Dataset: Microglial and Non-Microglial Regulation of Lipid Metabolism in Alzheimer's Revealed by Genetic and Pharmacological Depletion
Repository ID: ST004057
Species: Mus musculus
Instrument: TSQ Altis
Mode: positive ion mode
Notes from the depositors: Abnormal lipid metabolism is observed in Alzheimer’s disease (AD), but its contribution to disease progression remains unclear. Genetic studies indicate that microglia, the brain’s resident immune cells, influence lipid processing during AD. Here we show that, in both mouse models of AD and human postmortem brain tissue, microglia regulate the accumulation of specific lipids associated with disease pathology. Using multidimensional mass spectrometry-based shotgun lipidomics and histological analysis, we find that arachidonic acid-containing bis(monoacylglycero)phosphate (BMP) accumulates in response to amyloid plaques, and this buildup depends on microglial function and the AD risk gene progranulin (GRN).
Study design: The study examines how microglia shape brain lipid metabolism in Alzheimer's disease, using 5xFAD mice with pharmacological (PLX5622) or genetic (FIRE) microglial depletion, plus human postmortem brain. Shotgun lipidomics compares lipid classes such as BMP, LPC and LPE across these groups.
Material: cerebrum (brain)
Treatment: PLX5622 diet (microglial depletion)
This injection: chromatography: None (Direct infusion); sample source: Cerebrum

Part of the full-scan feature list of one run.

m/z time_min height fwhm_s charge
895.0 6.68 1.0e5 21 -
983.6 6.68 1.0e5 10 -
886.0 6.68 1.0e5 5 -
655.8 6.68 9.9e4 12 -
918.9 6.68 9.9e4 3 -
635.7 6.68 9.8e4 7 -
925.3 6.68 9.5e4 6 -
960.5 6.68 9.3e4 9 -
953.2 6.68 8.6e4 6 -
937.6 6.68 8.0e4 18 -
976.7 6.68 7.9e4 12 -
860.1 6.68 7.8e4 10 -
978.3 6.68 7.7e4 21 -
967.9 6.68 7.7e4 6 -
939.1 6.68 7.1e4 5 -
725.5 6.69 2.4e5 162 -
892.4 6.69 1.6e5 7 -
641.3 6.69 1.4e5 145 -
713.8 6.69 1.2e5 16 -
946.9 6.69 1.1e5 8 -
993.7 6.69 9.8e4 10 -
926.5 6.69 9.0e4 15 -
649.7 6.69 8.6e4 12 -
653.9 6.71 1.7e5 12 -
652.8 6.71 1.4e5 13 -
888.4 6.71 1.3e5 17 -
896.8 6.71 1.1e5 6 -
932.8 6.71 1.0e5 10 -
651.9 6.71 1.0e5 10 -
660.7 6.71 9.8e4 8 -
990.4 6.71 9.0e4 25 -
945.4 6.71 8.5e4 18 -
647.0 6.71 7.7e4 3 -
929.2 6.71 7.5e4 13 -
724.9 6.72 2.3e5 9 -
901.6 6.72 1.2e5 145 -
859.4 6.72 1.1e5 6 -
969.9 6.72 9.0e4 8 -
646.0 6.72 8.9e4 6 -
949.3 6.72 8.7e4 6 -
939.9 6.72 6.9e4 12 -
656.4 6.73 1.9e5 4 -
863.3 6.73 1.3e5 6 -
623.1 6.73 1.2e5 7 -
898.2 6.73 1.1e5 6 -
606.3 6.73 1.1e5 18 -
857.2 6.73 1.1e5 14 -
908.5 6.73 8.3e4 18 -
993.2 6.73 6.8e4 5 -
984.1 6.73 5.3e4 6 -
602.9 6.75 1.6e5 5 -
602.3 6.75 1.5e5 9 -
720.5 6.75 1.4e5 17 -
659.7 6.75 1.4e5 9 -
630.0 6.75 1.4e5 11 -
882.1 6.75 9.9e4 14 -
632.2 6.75 9.8e4 11 -
931.3 6.75 9.6e4 10 -
936.7 6.75 8.5e4 10 -
961.4 6.75 7.1e4 7 -
985.3 6.75 5.5e4 140 -
703.5 6.76 2.3e5 4 -
751.4 6.76 2.2e5 142 -
897.5 6.76 1.4e5 149 -
610.3 6.76 1.2e5 10 -
896.0 6.76 1.2e5 9 -
689.9 6.76 1.0e5 18 -
938.6 6.76 9.7e4 9 -
633.0 6.76 9.7e4 6 -
924.9 6.76 9.0e4 5 -
662.0 6.76 8.1e4 140 -
935.6 6.76 7.8e4 14 -
731.5 6.77 2.3e5 20 -
647.2 6.77 1.1e5 4 -
904.9 6.77 7.9e4 10 -
973.4 6.77 7.6e4 18 -
969.3 6.77 7.6e4 18 -
964.1 6.77 6.0e4 14 -
689.2 6.79 1.4e5 141 -
640.0 6.79 1.3e5 144 -
637.0 6.79 1.2e5 14 -
949.5 6.79 1.1e5 4 1
845.3 6.79 1.0e5 4 -
922.2 6.79 1.0e5 6 -
921.4 6.79 8.2e4 9 -
853.6 6.80 1.8e5 11 -
946.7 6.80 1.3e5 10 -
910.5 6.80 1.2e5 11 -
885.0 6.80 1.0e5 8 -
944.0 6.80 9.6e4 10 -
702.0 6.80 8.9e4 11 -
920.3 6.80 8.7e4 17 -
619.9 6.80 8.7e4 6 -
749.6 6.81 2.3e5 7 -
718.5 6.81 1.5e5 12 -
890.2 6.81 1.2e5 14 -
919.7 6.81 1.1e5 138 -
664.4 6.81 9.5e4 10 -
603.8 6.81 9.2e4 10 -
911.9 6.81 9.1e4 15 -
872.2 6.81 7.7e4 5 -
992.4 6.81 7.6e4 14 -
998.6 6.81 6.2e4 7 -
729.6 6.83 2.0e5 6 -
924.6 6.83 1.2e5 4 -
917.5 6.83 9.5e4 3 -
684.7 6.83 8.4e4 8 -
994.9 6.83 7.8e4 11 -
951.5 6.83 7.5e4 14 -
858.9 6.83 6.7e4 7 -
712.5 6.84 2.5e5 7 -
824.8 6.84 1.8e5 6 -
671.0 6.84 1.1e5 7 -
956.3 6.84 8.9e4 13 -
942.2 6.84 7.1e4 11 -
989.1 6.84 4.9e4 10 -
655.4 6.85 2.3e5 8 1
973.9 6.85 1.1e5 11 -
658.3 6.85 1.0e5 16 -
869.9 6.85 9.4e4 135 -
669.7 6.87 1.2e5 133 -
639.0 6.87 1.1e5 10 -
704.0 6.87 1.0e5 10 -
960.9 6.87 1.0e5 10 -
658.7 6.87 9.9e4 22 -
666.3 6.87 9.6e4 136 -
944.9 6.87 9.5e4 9 1
616.0 6.87 8.7e4 10 -
938.1 6.87 8.0e4 12 -
893.2 6.87 7.9e4 14 -
934.3 6.87 7.7e4 10 -
932.3 6.87 7.2e4 135 -
971.4 6.87 6.6e4 137 -
615.6 6.88 1.8e5 54 1
868.6 6.88 1.7e5 17 -
617.6 6.88 1.6e5 8 -
867.6 6.88 1.5e5 18 -
635.4 6.88 1.5e5 50 -
864.5 6.88 1.3e5 132 -
628.4 6.88 1.1e5 14 -
851.9 6.88 1.1e5 6 -
996.4 6.88 1.0e5 147 -
887.3 6.88 9.1e4 7 -
676.7 6.88 8.6e4 10 -
908.8 6.88 8.5e4 9 -
937.2 6.88 7.9e4 10 -
981.1 6.88 7.7e4 16 -
959.9 6.88 7.0e4 14 -
731.6 6.89 1.8e5 11 -
657.2 6.89 1.7e5 4 -
729.1 6.89 1.1e5 140 -
652.4 6.89 9.9e4 132 -
661.2 6.89 9.2e4 135 -
888.0 6.89 8.7e4 6 -
720.0 6.89 8.4e4 139 -
966.5 6.89 6.7e4 14 -
747.7 6.91 2.5e5 142 -
730.8 6.91 1.6e5 4 -
846.0 6.91 1.4e5 6 -
663.4 6.91 1.3e5 28 -
705.5 6.91 1.3e5 144 -
901.0 6.91 1.2e5 7 -
877.5 6.91 1.1e5 140 -
924.7 6.91 7.8e4 8 -
955.3 6.91 7.7e4 7 -
984.3 6.91 6.9e4 6 -
989.9 6.91 6.8e4 10 -
954.1 6.91 5.9e4 139 -
744.5 6.92 2.5e5 12 -
856.6 6.92 1.8e5 38 -
878.3 6.92 1.7e5 7 -
623.3 6.92 1.5e5 136 -
861.6 6.92 1.4e5 128 1
624.8 6.92 1.3e5 129 -
879.0 6.92 1.3e5 6 -
890.5 6.92 1.3e5 6 -
898.3 6.92 1.1e5 133 -
933.3 6.92 1.1e5 12 -
635.8 6.92 9.7e4 10 -
874.3 6.92 9.2e4 145 -
676.0 6.92 9.2e4 3 -
897.2 6.92 9.0e4 6 -
933.8 6.92 8.8e4 11 -
666.9 6.92 7.6e4 132 -
915.4 6.92 7.1e4 130 -
965.4 6.92 6.9e4 7 -
928.2 6.92 6.4e4 128 -
935.7 6.92 6.1e4 10 -
634.4 6.93 1.6e5 10 -
844.3 6.93 1.4e5 4 -
728.3 6.93 1.4e5 133 -
855.3 6.93 1.4e5 6 -
665.4 6.93 1.2e5 12 -
618.7 6.93 9.3e4 6 -
926.6 6.93 7.7e4 4 -
923.7 6.93 7.6e4 131 -
968.1 6.93 7.4e4 127 -
979.1 6.93 6.8e4 127 -
652.9 6.93 6.6e4 6 -
644.7 6.93 4.3e4 8 -
